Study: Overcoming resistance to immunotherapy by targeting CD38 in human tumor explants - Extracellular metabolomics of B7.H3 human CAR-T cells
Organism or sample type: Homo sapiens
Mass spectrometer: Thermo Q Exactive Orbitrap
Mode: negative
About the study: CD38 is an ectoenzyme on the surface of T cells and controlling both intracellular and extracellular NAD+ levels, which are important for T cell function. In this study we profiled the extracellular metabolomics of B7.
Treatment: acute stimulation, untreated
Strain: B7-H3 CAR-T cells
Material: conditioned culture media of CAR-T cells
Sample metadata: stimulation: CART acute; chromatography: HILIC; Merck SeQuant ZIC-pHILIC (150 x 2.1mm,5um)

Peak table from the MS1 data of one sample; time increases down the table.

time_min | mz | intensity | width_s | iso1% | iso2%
9.11 | 299.098 | 7.3e5 | 8 | - | -
9.11 | 239.022 | 6.8e5 | 7 | - | -
9.11 | 187.022 | 5.8e5 | 6 | - | -
9.11 | 215.118 | 4.8e5 | 8 | - | -
9.11 | 268.066 | 3.8e5 | 7 | - | -
9.13 | 493.099 | 1.6e6 | 13 | - | -
9.13 | 181.071 | 1.6e6 | 18 | - | -
9.13 | 164.071 | 1.4e6 | 21 | - | -
9.13 | 249.024 | 1.3e6 | 16 | - | -
9.13 | 176.071 | 1.2e6 | 39 | - | -
9.13 | 317.024 | 1.1e6 | 10 | - | -
9.13 | 151.984 | 1.1e6 | 11 | - | -
9.13 | 141.017 | 9.6e5 | 22 | - | -
9.13 | 177.040 | 9.4e5 | 10 | - | -
9.13 | 255.071 | 6.8e5 | 13 | - | -
9.13 | 312.040 | 4.0e5 | 5 | - | -
9.13 | 351.092 | 3.5e5 | 10 | - | -
9.13 | 169.061 | 3.3e5 | 6 | - | -
9.13 | 185.045 | 3.2e5 | 14 | - | -
9.13 | 283.263 | 2.5e5 | 48 | - | -
9.14 | 115.040 | 1.3e6 | 19 | - | -
9.14 | 179.064 | 4.9e5 | 8 | - | -
9.14 | 239.076 | 4.9e5 | 10 | - | -
9.14 | 116.972 | 4.7e5 | 10 | - | -
9.14 | 184.061 | 4.3e5 | 19 | - | -
9.14 | 455.083 | 4.0e5 | 9 | - | -
9.14 | 81.034 | 3.6e5 | 9 | - | -
9.14 | 154.051 | 3.2e5 | 9 | - | -
9.16 | 73.029 | 2.4e6 | 15 | - | -
9.16 | 127.051 | 2.2e6 | 6 | - | -
9.16 | 265.056 | 1.8e6 | 13 | - | -
9.16 | 293.009 | 1.7e6 | 11 | - | -
9.16 | 97.029 | 1.5e6 | 21 | - | -
9.16 | 335.061 | 1.4e6 | 13 | - | -
9.16 | 141.019 | 1.2e6 | 24 | - | -
9.16 | 148.991 | 1.1e6 | 11 | - | -
9.16 | 255.232 | 1.1e6 | 480 | - | -
9.16 | 181.060 | 1.0e6 | 11 | - | -
9.16 | 330.051 | 8.6e5 | 18 | - | -
9.16 | 435.077 | 8.2e5 | 19 | - | -
9.16 | 153.018 | 6.6e5 | 32 | - | -
9.16 | 332.050 | 5.9e5 | 6 | - | -
9.16 | 107.035 | 5.7e5 | 13 | - | -
9.16 | 221.012 | 5.4e5 | 8 | - | -
9.16 | 463.091 | 4.0e5 | 9 | - | -
9.16 | 204.056 | 3.9e5 | 11 | - | -
9.16 | 236.049 | 2.6e5 | 8 | - | -
9.18 | 76.970 | 1.8e6 | 93 | - | -
9.18 | 111.008 | 1.4e6 | 27 | - | -
9.18 | 110.024 | 7.8e5 | 23 | - | -
9.18 | 381.084 | 6.7e5 | 15 | - | -
9.18 | 223.045 | 5.2e5 | 11 | - | -
9.18 | 123.008 | 5.1e5 | 36 | - | -
9.18 | 139.040 | 4.5e5 | 8 | - | -
9.18 | 168.066 | 4.5e5 | 18 | - | -
9.18 | 176.038 | 4.2e5 | 16 | - | -
9.18 | 203.055 | 3.6e5 | 6 | - | -
9.18 | 471.078 | 3.5e5 | 9 | - | -
9.18 | 103.028 | 3.3e5 | 13 | - | -
9.18 | 218.039 | 2.8e5 | 11 | - | -
9.18 | 553.160 | 2.7e5 | 6 | - | -
9.20 | 245.030 | 1.8e6 | 21 | - | -
9.20 | 546.170 | 1.6e6 | 11 | - | -
9.20 | 116.071 | 1.4e6 | 85 | - | -
9.20 | 95.980 | 1.4e6 | 99 | - | -
9.20 | 205.052 | 1.4e6 | 18 | - | -
9.20 | 445.082 | 1.1e6 | 9 | - | -
9.20 | 147.065 | 1.0e6 | 6 | - | -
9.20 | 205.017 | 9.6e5 | 11 | - | -
9.20 | 135.045 | 8.3e5 | 139 | - | -
9.20 | 127.040 | 6.6e5 | 14 | - | -
9.20 | 391.068 | 6.2e5 | 7 | - | -
9.20 | 87.045 | 4.9e5 | 21 | - | -
9.20 | 397.079 | 4.8e5 | 14 | - | -
9.20 | 207.050 | 3.9e5 | 11 | - | -
9.20 | 423.094 | 3.6e5 | 14 | - | -
9.20 | 425.110 | 3.4e5 | 8 | - | -
9.20 | 377.072 | 3.2e5 | 13 | - | -
9.20 | 166.050 | 3.2e5 | 25 | - | -
9.20 | 249.061 | 3.1e5 | 13 | - | -
9.20 | 117.036 | 2.8e5 | 11 | - | -
9.20 | 115.021 | 2.6e5 | 23 | - | -
9.22 | 554.158 | 2.2e6 | 9 | - | -
9.22 | 91.040 | 1.4e6 | 93 | - | -
9.22 | 155.993 | 1.3e6 | 9 | - | -
9.22 | 239.064 | 9.8e5 | 9 | - | -
9.22 | 351.110 | 5.7e5 | 9 | - | -
9.22 | 137.024 | 5.0e5 | 23 | - | -
9.22 | 453.105 | 4.7e5 | 9 | - | -
9.22 | 539.121 | 4.7e5 | 7 | - | -
9.22 | 164.028 | 4.3e5 | 24 | - | -
9.22 | 121.050 | 3.9e5 | 22 | - | -
9.22 | 164.056 | 3.6e5 | 17 | - | -
9.22 | 444.085 | 3.2e5 | 6 | - | -
9.22 | 360.010 | 2.8e5 | 9 | - | -
9.22 | 379.088 | 2.8e5 | 10 | - | -
9.22 | 394.116 | 2.7e5 | 10 | - | -
9.22 | 218.994 | 2.6e5 | 10 | - | -
9.24 | 350.077 | 1.1e6 | 13 | - | -
9.24 | 321.079 | 1.1e6 | 17 | - | -
9.24 | 535.155 | 1.1e6 | 9 | - | -
9.24 | 361.006 | 1.0e6 | 14 | - | -
9.24 | 300.119 | 9.5e5 | 13 | - | -
9.24 | 395.099 | 8.9e5 | 10 | - | -
9.24 | 175.061 | 7.6e5 | 9 | - | -
9.24 | 227.064 | 7.4e5 | 8 | - | -
9.24 | 433.079 | 4.3e5 | 9 | - | -
9.24 | 435.142 | 4.3e5 | 8 | - | -
9.24 | 367.081 | 3.8e5 | 8 | - | -
9.24 | 196.061 | 2.7e5 | 33 | - | -
9.26 | 323.078 | 2.4e6 | 9 | 15 | -
9.26 | 190.035 | 1.1e6 | 29 | - | -
9.26 | 227.103 | 9.5e5 | 14 | - | -
9.26 | 121.029 | 7.3e5 | 82 | - | -
9.26 | 333.063 | 6.8e5 | 9 | - | -
9.26 | 352.076 | 5.5e5 | 6 | - | -
9.26 | 281.026 | 4.9e5 | 9 | - | -
9.26 | 348.074 | 4.8e5 | 13 | - | -
9.26 | 187.072 | 4.1e5 | 8 | - | -
9.26 | 481.147 | 4.1e5 | 9 | - | -
9.26 | 167.034 | 3.4e5 | 15 | - | -
9.26 | 307.047 | 3.2e5 | 19 | - | -
9.26 | 173.045 | 3.2e5 | 18 | - | -
9.26 | 162.040 | 3.0e5 | 11 | - | -
9.26 | 362.089 | 2.9e5 | 9 | - | -
9.28 | 333.110 | 2.4e6 | 7 | - | -
9.28 | 495.163 | 1.2e6 | 7 | - | -
9.28 | 320.067 | 1.2e6 | 10 | - | -
9.28 | 369.085 | 7.8e5 | 11 | - | -
9.28 | 371.071 | 7.5e5 | 10 | - | -
9.28 | 322.082 | 7.4e5 | 9 | - | -
9.28 | 332.114 | 6.0e5 | 8 | - | -
9.28 | 361.058 | 6.0e5 | 16 | - | -
9.28 | 497.137 | 5.2e5 | 9 | - | -
9.28 | 180.066 | 4.4e5 | 45 | - | -
9.28 | 315.100 | 4.3e5 | 6 | - | -
9.28 | 307.077 | 3.3e5 | 14 | - | -
9.28 | 567.119 | 2.8e5 | 7 | - | -
9.28 | 363.056 | 2.8e5 | 11 | - | -
9.28 | 183.035 | 2.7e5 | 5 | - | -
9.28 | 212.056 | 2.6e5 | 9 | - | -
9.30 | 382.103 | 2.5e6 | 8 | - | -
9.30 | 109.040 | 2.3e6 | 10 | - | -
9.30 | 329.086 | 1.3e6 | 9 | - | -
9.30 | 247.093 | 1.2e6 | 11 | - | -
9.30 | 181.038 | 9.8e5 | 9 | - | -
9.30 | 378.084 | 8.5e5 | 10 | - | -
9.30 | 449.122 | 7.8e5 | 8 | - | -
9.30 | 215.067 | 6.9e5 | 8 | - | -
9.30 | 459.169 | 6.6e5 | 9 | - | -
9.30 | 395.083 | 5.8e5 | 14 | - | -
9.30 | 126.019 | 4.1e5 | 29 | - | -
9.30 | 84.045 | 4.1e5 | 11 | - | -
9.30 | 277.037 | 2.9e5 | 11 | - | -
9.30 | 137.072 | 2.8e5 | 14 | - | -
9.32 | 291.130 | 2.7e6 | 8 | - | -
9.32 | 481.163 | 1.5e6 | 9 | - | -
9.32 | 101.072 | 1.5e6 | 10 | - | -
9.32 | 125.035 | 1.4e6 | 11 | - | -
9.32 | 99.045 | 1.4e6 | 31 | - | -
9.32 | 218.066 | 5.8e5 | 11 | - | -
9.32 | 458.124 | 5.7e5 | 7 | - | -
9.32 | 275.088 | 5.6e5 | 10 | - | -
9.32 | 507.126 | 5.4e5 | 7 | - | -
9.32 | 245.077 | 5.3e5 | 7 | - | -
9.32 | 217.082 | 5.2e5 | 7 | - | -
9.32 | 128.030 | 4.6e5 | 10 | - | -
9.32 | 319.026 | 4.3e5 | 10 | - | -
9.32 | 128.048 | 3.5e5 | 13 | - | -
9.32 | 135.056 | 2.9e5 | 47 | - | -
9.32 | 205.035 | 2.9e5 | 16 | - | -
9.34 | 145.071 | 1.2e6 | 10 | - | -
9.34 | 230.066 | 9.3e5 | 11 | - | -
9.34 | 299.024 | 9.0e5 | 7 | - | -
9.34 | 188.104 | 8.2e5 | 8 | - | -
9.34 | 294.993 | 7.9e5 | 9 | - | -
9.34 | 183.017 | 6.9e5 | 14 | - | -
9.34 | 349.077 | 6.8e5 | 14 | - | -
9.34 | 395.063 | 6.4e5 | 9 | - | -
9.34 | 259.056 | 5.3e5 | 7 | - | -
9.34 | 454.136 | 4.4e5 | 9 | - | -
9.34 | 289.067 | 3.9e5 | 8 | - | -
9.34 | 377.088 | 3.0e5 | 10 | - | -
9.34 | 229.044 | 2.9e5 | 15 | - | -
9.34 | 209.093 | 2.8e5 | 21 | - | -
9.34 | 153.066 | 2.8e5 | 25 | - | -
9.34 | 97.040 | 2.5e5 | 15 | - | -
9.36 | 293.098 | 2.9e6 | 11 | 16 | -
9.36 | 292.058 | 1.4e6 | 7 | - | -
9.36 | 98.024 | 8.0e5 | 98 | - | -
9.36 | 267.047 | 7.9e5 | 10 | - | -
9.36 | 168.047 | 4.4e5 | 10 | - | -
9.36 | 359.070 | 4.3e5 | 6 | - | -
9.36 | 285.095 | 3.1e5 | 8 | - | -
9.36 | 434.138 | 2.9e5 | 5 | - | -
9.37 | 100.040 | 1.6e6 | 21 | - | -
9.37 | 319.078 | 1.1e6 | 9 | - | -
9.37 | 337.088 | 8.8e5 | 7 | - | -
9.37 | 311.109 | 7.9e5 | 9 | - | -
9.37 | 329.031 | 6.0e5 | 11 | - | -
